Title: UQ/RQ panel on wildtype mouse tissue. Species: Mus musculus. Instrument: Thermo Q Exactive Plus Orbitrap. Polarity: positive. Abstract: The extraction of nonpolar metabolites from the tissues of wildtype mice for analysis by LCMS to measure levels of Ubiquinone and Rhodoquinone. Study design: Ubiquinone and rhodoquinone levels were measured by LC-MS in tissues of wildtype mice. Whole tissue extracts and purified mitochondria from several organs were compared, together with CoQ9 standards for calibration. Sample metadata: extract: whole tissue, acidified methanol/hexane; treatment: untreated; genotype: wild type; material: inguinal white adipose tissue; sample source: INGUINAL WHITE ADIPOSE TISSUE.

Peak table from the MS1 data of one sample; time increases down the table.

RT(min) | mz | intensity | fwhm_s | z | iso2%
1.39 | 603.5 | 1.5e4 | 1 | - | -
1.40 | 628.5 | 2.3e4 | 4 | 1 | -
1.40 | 610.2 | 1.2e4 | 6 | - | -
1.41 | 603.5 | 1.6e4 | 2 | 1 | -
1.42 | 701.4 | 1.1e4 | 1 | 1 | -
1.42 | 605.5 | 1.5e4 | 3 | - | -
1.43 | 605.5 | 1.4e4 | 1 | - | -
1.49 | 603.5 | 1.6e4 | 3 | - | -
1.51 | 605.5 | 1.2e4 | 1 | - | -
1.51 | 603.5 | 1.3e4 | 3 | - | -
1.52 | 760.6 | 2.1e4 | 16 | - | -
1.52 | 605.5 | 1.4e4 | 1 | - | -
1.53 | 605.5 | 1.5e4 | 1 | - | -
1.53 | 620.4 | 1.4e4 | 2 | - | -
1.54 | 815.7 | 1.0e4 | 2 | - | -
1.54 | 793.6 | 2.1e4 | 67 | - | -
1.55 | 603.5 | 1.8e4 | 1 | - | -
1.56 | 610.2 | 1.3e4 | 26 | - | -
1.56 | 792.6 | 4.0e4 | 46 | - | -
1.56 | 787.6 | 9.7e3 | 29 | - | -
1.56 | 605.5 | 1.4e4 | 2 | 1 | -
1.56 | 603.5 | 1.6e4 | 1 | - | -
1.56 | 846.6 | 9.0e3 | 13 | 1 | -
1.56 | 818.6 | 8.7e3 | 10 | - | -
1.60 | 605.5 | 1.4e4 | 2 | 1 | -
1.61 | 603.5 | 1.6e4 | 3 | 1 | -
1.61 | 605.5 | 1.5e4 | 1 | - | -
1.62 | 703.6 | 9.5e3 | 2 | 1 | -
1.62 | 836.5 | 1.1e4 | 12 | - | -
1.64 | 603.5 | 1.4e4 | 2 | 1 | -
1.66 | 603.5 | 1.6e4 | 2 | - | -
1.66 | 761.6 | 9.9e3 | 9 | - | -
1.67 | 815.7 | 9.3e3 | 3 | - | -
1.68 | 605.5 | 1.5e4 | 2 | - | -
1.69 | 603.5 | 1.5e4 | 2 | - | -
1.69 | 836.5 | 1.1e4 | 4 | - | -
1.70 | 760.6 | 2.0e4 | 3 | - | -
1.71 | 605.5 | 1.2e4 | 1 | - | -
1.72 | 768.6 | 4.0e4 | 15 | - | -
1.72 | 603.5 | 1.6e4 | 1 | - | -
